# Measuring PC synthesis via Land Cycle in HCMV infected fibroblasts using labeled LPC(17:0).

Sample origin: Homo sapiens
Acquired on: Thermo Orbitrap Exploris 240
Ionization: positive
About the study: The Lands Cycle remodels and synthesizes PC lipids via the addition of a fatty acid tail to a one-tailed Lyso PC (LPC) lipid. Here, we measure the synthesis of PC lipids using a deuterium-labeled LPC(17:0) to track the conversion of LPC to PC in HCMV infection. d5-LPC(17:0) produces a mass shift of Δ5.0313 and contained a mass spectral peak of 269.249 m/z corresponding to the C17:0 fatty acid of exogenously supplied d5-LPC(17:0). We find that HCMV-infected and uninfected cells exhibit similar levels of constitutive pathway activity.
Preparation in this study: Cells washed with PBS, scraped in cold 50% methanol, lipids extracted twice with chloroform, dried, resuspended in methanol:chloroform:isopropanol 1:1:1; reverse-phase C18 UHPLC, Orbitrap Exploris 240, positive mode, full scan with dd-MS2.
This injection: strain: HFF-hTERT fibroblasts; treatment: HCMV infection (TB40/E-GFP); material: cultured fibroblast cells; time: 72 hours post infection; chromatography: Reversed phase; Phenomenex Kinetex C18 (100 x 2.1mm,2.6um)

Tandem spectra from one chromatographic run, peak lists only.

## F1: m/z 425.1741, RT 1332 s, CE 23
425.1738	1.00,
404.0504	0.10,
365.7894	0.10,
358.7153	0.10,
333.9887	0.10,
329.7998	0.09,
300.0671	0.10,
177.8047	0.09,
159.8509	0.10,
155.1431	0.11,
81.0698	0.12

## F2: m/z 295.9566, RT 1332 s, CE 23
231.2085	1.00,
104.1148	0.87,
71.9671	0.98,
67.0790	0.80

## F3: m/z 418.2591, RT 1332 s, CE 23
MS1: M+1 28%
341.2430	0.82,
218.1104	0.86,
212.6459	0.94,
139.3159	0.82,
115.6117	0.88,
107.5585	0.83,
95.4738	1.00,
92.6875	0.75

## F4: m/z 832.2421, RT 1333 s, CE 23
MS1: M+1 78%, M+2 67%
541.5674	0.08,
498.6005	0.06,
429.0910	0.13,
415.0369	0.25,
359.0287	0.07,
355.0702	1.00,
351.3263	0.07,
299.0628	0.34,
281.0513	0.12,
239.0952	0.19,
236.8293	0.07,
228.0940	0.07,
223.8099	0.07,
221.0852	0.14,
175.0979	0.07,
160.9820	0.07,
136.0714	0.07

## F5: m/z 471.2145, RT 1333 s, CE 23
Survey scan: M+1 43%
471.2141	1.00,
384.7589	0.05,
317.8411	0.05,
250.7464	0.05,
249.9793	0.06,
166.8705	0.05,
126.9401	0.06,
71.9585	0.05,
50.9839	0.05

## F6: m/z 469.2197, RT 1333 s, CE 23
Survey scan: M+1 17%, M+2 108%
469.2196	1.00,
439.8983	0.07,
218.9250	0.06

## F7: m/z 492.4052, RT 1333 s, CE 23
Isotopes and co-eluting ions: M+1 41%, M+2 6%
306.0919	1.00,
253.7517	0.95,
147.0064	0.80,
144.9253	0.85,
67.0251	0.97

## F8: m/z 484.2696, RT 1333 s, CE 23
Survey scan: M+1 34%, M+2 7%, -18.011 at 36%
484.2742	1.00,
133.0858	0.13,
117.1275	0.12,
87.0494	0.12,
74.0149	0.10

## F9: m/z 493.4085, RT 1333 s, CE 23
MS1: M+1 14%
454.5428	0.96,
234.4149	0.77,
215.6370	0.78,
197.4420	0.81,
108.3853	1.00,
76.9878	0.83,
67.7618	0.79,
57.1050	0.86

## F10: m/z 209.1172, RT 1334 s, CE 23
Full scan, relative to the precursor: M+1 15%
209.1172	1.00,
135.0804	0.83

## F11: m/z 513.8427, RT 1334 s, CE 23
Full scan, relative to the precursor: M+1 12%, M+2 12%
199.3726	0.83,
176.5615	0.86,
137.3959	1.00,
55.6787	0.87

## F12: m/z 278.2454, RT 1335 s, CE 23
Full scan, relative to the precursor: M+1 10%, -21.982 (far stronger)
278.2459	1.00,
246.8673	0.30,
73.9733	0.27

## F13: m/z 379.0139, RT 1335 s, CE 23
379.0153	0.85,
180.7998	0.83,
129.0654	1.00,
84.0349	0.83

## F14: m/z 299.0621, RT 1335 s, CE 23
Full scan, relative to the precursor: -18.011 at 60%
299.0615	0.64,
287.1748	0.37,
284.1379	0.40,
225.1268	1.00,
104.0856	0.54,
52.9165	0.42

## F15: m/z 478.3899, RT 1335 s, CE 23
232.6577	0.99,
216.9125	0.74,
147.0527	0.78,
140.0217	1.00,
128.3805	0.81,
54.6644	0.80

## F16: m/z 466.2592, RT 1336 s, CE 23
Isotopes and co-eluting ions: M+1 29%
205.2262	0.85,
125.0128	0.94,
112.8736	1.00

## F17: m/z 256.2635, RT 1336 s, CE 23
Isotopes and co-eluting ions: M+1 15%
256.2634	1.00,
256.1848	0.01,
256.0460	0.01

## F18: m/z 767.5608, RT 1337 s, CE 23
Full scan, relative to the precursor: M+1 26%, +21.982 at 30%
582.5513	1.00,
280.8018	0.13,
184.0733	0.24,
169.0009	0.13

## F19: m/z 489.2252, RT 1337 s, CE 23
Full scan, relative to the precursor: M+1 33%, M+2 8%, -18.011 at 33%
489.2249	1.00,
418.9960	0.02,
266.8946	0.02,
139.8407	0.02,
132.0927	0.02,
74.1056	0.02

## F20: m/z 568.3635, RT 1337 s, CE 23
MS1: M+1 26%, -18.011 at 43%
208.7323	0.94,
95.5878	0.96,
93.8666	0.82,
84.6253	0.93,
83.0448	0.90,
76.9732	1.00,
76.7770	0.77

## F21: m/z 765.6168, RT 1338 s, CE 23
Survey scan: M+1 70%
765.6187	0.20,
661.7855	0.09,
282.9964	0.10,
276.9384	0.08,
184.0734	1.00,
166.1166	0.09

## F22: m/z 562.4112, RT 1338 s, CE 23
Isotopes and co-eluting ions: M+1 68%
468.4091	0.84,
255.6932	0.77,
248.6641	0.85,
192.9511	0.87,
104.2393	0.86,
92.9644	0.82,
91.5007	0.86,
85.7696	0.81,
74.2498	0.77,
71.6767	1.00,
64.2118	0.79

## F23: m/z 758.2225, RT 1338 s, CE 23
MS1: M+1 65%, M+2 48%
758.2225	0.08,
616.7027	0.05,
603.5341	0.04,
563.8691	0.05,
503.1068	0.46,
455.3384	0.05,
429.0888	0.66,
415.0362	0.37,
359.0285	0.41,
355.0699	0.59,
341.0191	0.09,
299.0618	1.00,
295.1040	0.10,
281.0508	0.31,
239.0948	0.21,
225.0432	0.10,
221.0850	0.09,
184.0734	0.20,
167.0559	0.12,
149.0451	0.05,
122.0053	0.04,
80.9482	0.05

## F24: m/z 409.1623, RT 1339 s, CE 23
409.1618	1.00,
363.7912	0.13,
361.8565	0.11,
336.8026	0.23,
331.9129	0.10,
319.7929	0.11,
318.7923	0.78,
281.8940	0.11,
219.8067	0.10,
102.0068	0.10,
101.0811	0.08,
59.9810	0.12,
51.9184	0.10

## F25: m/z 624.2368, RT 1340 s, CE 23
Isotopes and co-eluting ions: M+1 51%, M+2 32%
573.7526	1.00,
558.6091	0.86,
221.0846	0.93,
182.2241	0.76,
159.0524	0.86,
153.1953	0.82,
148.0967	0.85,
83.9679	0.82,
80.9381	0.90

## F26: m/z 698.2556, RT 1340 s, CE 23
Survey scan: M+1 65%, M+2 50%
659.8680	0.42,
624.9509	0.44,
522.7713	0.36,
434.4530	0.38,
386.1665	0.39,
369.1218	0.82,
354.7396	0.36,
304.1696	0.45,
295.1032	1.00,
267.7683	0.39,
264.1369	0.37,
261.9687	0.42,
239.0953	0.93,
221.0843	0.59,
164.9211	0.38

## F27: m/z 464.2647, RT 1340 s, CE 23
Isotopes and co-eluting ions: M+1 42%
436.7611	0.92,
161.1562	0.99,
120.9229	1.00,
92.0952	0.80

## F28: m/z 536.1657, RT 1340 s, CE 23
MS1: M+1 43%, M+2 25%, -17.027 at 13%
503.1068	0.43,
415.0363	0.51,
299.0619	1.00,
297.3541	0.28,
281.0508	0.54,
259.0078	0.27,
184.0723	0.26,
167.0551	0.28,
154.9431	0.25,
117.8622	0.25,
88.0097	0.27

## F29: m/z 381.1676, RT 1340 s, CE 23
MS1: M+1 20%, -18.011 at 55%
381.1673	1.00,
314.8323	0.02,
287.9016	0.02,
261.7844	0.02,
241.7291	0.02,
206.1763	0.02,
203.9752	0.03,
86.9265	0.02,
52.9003	0.02

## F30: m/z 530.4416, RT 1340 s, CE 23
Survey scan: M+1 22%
419.7233	0.83,
337.2358	0.77,
232.7827	1.00,
186.0595	0.77,
178.9193	0.83,
155.9293	0.82

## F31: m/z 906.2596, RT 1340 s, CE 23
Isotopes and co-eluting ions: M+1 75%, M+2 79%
763.5079	0.36,
721.4264	0.35,
429.0889	1.00,
412.7361	0.40,
355.0707	0.77,
344.9449	0.36,
334.6907	0.36,
203.9758	0.42,
181.1846	0.33,
108.9582	0.34

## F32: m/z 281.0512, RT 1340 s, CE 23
281.0514	1.00,
260.6778	0.76,
187.2049	0.54,
171.7573	0.61,
78.6787	0.47,
62.1705	0.57

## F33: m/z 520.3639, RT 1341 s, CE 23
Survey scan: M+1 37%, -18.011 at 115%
512.6984	0.81,
315.9916	0.77,
264.9613	0.88,
219.8565	1.00

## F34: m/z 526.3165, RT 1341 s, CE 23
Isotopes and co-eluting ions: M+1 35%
451.1617	1.00,
334.9103	0.92,
139.0497	0.91,
117.1169	0.93

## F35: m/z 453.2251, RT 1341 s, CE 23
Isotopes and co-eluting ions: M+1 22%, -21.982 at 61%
453.2247	1.00,
241.9682	0.11,
146.9765	0.13,
88.1134	0.11,
71.0323	0.12,
58.9355	0.11

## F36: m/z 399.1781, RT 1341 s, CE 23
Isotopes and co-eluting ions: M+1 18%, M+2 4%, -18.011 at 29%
399.1778	1.00,
387.8769	0.01,
357.1753	0.01,
324.1602	0.01,
206.8111	0.01,
115.8850	0.01,
104.0605	0.01

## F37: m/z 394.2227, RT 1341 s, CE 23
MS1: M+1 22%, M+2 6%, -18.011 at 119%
352.2010	1.00,
128.9042	0.84,
108.0158	0.81,
51.0269	0.83,
50.0007	0.90

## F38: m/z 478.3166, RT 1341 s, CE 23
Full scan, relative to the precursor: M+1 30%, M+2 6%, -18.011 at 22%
296.5087	0.88,
294.7766	1.00,
198.1732	0.89,
180.4418	0.93,
111.6585	0.81,
109.4678	0.84,
109.0353	0.94,
105.5132	0.93,
88.5699	0.91,
74.2749	0.87

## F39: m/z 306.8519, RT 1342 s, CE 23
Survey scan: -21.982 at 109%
306.8514	1.00,
164.9203	0.98,
103.2899	0.08,
99.8364	0.08,
83.7871	0.08

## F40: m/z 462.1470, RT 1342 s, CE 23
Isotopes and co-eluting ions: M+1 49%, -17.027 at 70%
212.8914	0.86,
167.0855	0.93,
162.9491	0.85,
125.0280	0.79,
106.0086	1.00,
104.0038	0.89

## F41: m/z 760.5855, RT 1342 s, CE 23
760.5862	0.20,
505.1049	0.34,
504.1099	0.25,
503.1067	0.11,
432.0888	0.12,
431.0873	0.33,
430.0896	0.25,
429.0887	0.23,
417.0346	0.21,
415.0372	0.13,
359.0294	0.25,
357.0686	0.26,
355.0699	0.24,
301.0592	0.24,
300.0623	0.27,
299.0616	0.66,
283.0496	0.11,
281.0511	0.23,
239.0947	0.10,
184.0734	1.00,
167.0556	0.17,
149.0448	0.19

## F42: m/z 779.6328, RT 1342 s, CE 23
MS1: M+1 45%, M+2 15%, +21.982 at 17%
779.6337	0.26,
640.9570	0.09,
555.8692	0.11,
408.0503	0.11,
361.9437	0.10,
341.0449	0.10,
207.1476	0.09,
206.1702	0.09,
205.7852	0.09,
195.1495	0.12,
184.0733	1.00,
150.9845	0.10,
111.1369	0.09,
85.0974	0.09

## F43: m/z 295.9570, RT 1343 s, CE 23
225.9953	0.97,
187.0674	1.00,
183.8856	1.00,
100.9968	0.90,
88.9081	0.84

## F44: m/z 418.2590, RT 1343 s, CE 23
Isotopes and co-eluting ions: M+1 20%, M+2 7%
294.4230	0.96,
145.9349	0.83,
91.7588	0.94,
88.1786	1.00,
60.8919	0.90

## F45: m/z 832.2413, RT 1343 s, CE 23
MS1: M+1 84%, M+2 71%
800.8134	0.09,
681.3691	0.11,
541.8953	0.09,
503.1065	0.16,
455.9052	0.08,
429.0895	0.12,
415.0351	0.20,
359.0285	0.13,
355.0699	1.00,
324.6592	0.09,
299.0618	0.34,
281.0508	0.14,
255.9161	0.09,
239.0946	0.21,
237.9116	0.08,
227.2443	0.08,
221.0843	0.14,
107.9671	0.12

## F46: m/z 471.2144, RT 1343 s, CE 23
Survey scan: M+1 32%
471.2150	1.00,
460.8508	0.10,
304.8697	0.10,
296.0570	0.09,
279.2085	0.10,
214.0039	0.10,
181.8027	0.10,
54.9766	0.12

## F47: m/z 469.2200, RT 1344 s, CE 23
469.2194	1.00,
285.2327	0.11,
241.0325	0.11,
234.8550	0.11,
115.0737	0.13,
104.9122	0.12

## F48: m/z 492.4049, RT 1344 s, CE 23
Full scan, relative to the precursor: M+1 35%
369.8083	0.89,
321.8387	0.89,
241.0965	0.94,
210.8109	0.89,
199.9777	0.87,
149.9161	0.86,
148.0464	0.89,
134.9937	1.00,
53.9806	0.87

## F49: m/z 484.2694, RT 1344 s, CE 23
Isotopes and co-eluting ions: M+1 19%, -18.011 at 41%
484.2762	1.00,
467.3581	0.33,
412.7314	0.23,
342.9366	0.19,
318.3797	0.23,
298.7527	0.19,
171.2142	0.21,
167.0629	0.21,
104.9424	0.21,
70.9635	0.19

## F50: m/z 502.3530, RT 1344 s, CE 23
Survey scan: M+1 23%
415.0369	0.82,
403.1679	0.51,
387.3027	0.61,
377.2587	0.46,
343.1738	0.52,
306.0886	0.57,
299.0624	1.00,
281.0512	0.67,
272.1154	0.50,
250.9987	0.57,
196.1700	0.48,
195.2013	0.51,
149.0444	0.52

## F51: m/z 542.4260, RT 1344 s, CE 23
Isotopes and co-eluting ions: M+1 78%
159.1457	0.90,
136.8414	0.88,
89.0597	1.00,
71.9537	0.77

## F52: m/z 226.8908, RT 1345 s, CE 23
226.8907	1.00,
222.6807	0.52,
202.6665	0.56,
159.7688	0.50,
136.2354	0.48,
94.5921	0.51,
90.9767	0.77,
63.2057	0.49

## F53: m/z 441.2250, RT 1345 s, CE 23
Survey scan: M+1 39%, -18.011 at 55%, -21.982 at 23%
441.2243	1.00,
374.9886	0.02,
283.6895	0.02,
94.9481	0.02,
92.0852	0.02,
81.9926	0.02,
73.9220	0.02,
63.0625	0.02,
51.0730	0.02

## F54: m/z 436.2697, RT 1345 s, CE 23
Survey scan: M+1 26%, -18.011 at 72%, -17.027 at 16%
274.7383	0.52,
254.1969	0.55,
202.0657	1.00,
168.9374	0.48,
121.9155	0.47,
111.0532	0.47,
90.0284	0.45,
65.0935	0.50

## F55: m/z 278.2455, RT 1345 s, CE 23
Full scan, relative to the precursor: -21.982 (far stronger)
278.2452	1.00,
164.9203	0.76,
93.0508	0.52,
91.8834	0.61,
80.9477	0.60,
76.0682	0.57

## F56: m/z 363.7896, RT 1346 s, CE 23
356.8389	0.96,
200.0624	1.00,
78.9025	0.91

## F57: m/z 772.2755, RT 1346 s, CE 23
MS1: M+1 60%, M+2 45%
365.8265	0.09,
354.0197	0.09,
295.1039	0.10,
248.8635	0.10,
234.9068	0.10,
229.7478	0.09,
211.1384	0.10,
184.0733	1.00,
164.9210	0.11,
151.9717	0.09,
139.0301	0.09,
113.0713	0.11,
102.8652	0.09

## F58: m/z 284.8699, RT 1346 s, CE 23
275.1713	0.45,
208.1222	0.52,
164.9204	1.00,
104.9609	0.49

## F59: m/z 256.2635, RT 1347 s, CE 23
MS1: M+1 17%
256.2634	1.00,
256.1838	0.01

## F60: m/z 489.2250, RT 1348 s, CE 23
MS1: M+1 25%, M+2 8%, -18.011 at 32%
489.2251	1.00,
242.1181	0.04,
202.1199	0.04,
178.1417	0.04

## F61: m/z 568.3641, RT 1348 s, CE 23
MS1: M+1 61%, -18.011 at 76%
488.9259	0.48,
338.6543	0.40,
321.0353	0.42,
274.1909	0.45,
259.8846	0.41,
202.0657	1.00,
65.0737	0.44,
64.9773	0.43

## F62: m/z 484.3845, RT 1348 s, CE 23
467.3545	1.00,
412.0864	0.69,
145.9414	0.70

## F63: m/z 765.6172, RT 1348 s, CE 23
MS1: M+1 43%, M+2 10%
765.6157	0.26,
661.1222	0.03,
399.7686	0.03,
383.7906	0.02,
333.2831	0.03,
271.8506	0.02,
202.0658	0.05,
185.0789	0.03,
184.0733	1.00,
164.9207	0.03,
157.9606	0.02,
139.9451	0.03,
137.0331	0.02,
95.0260	0.02,
93.9703	0.02
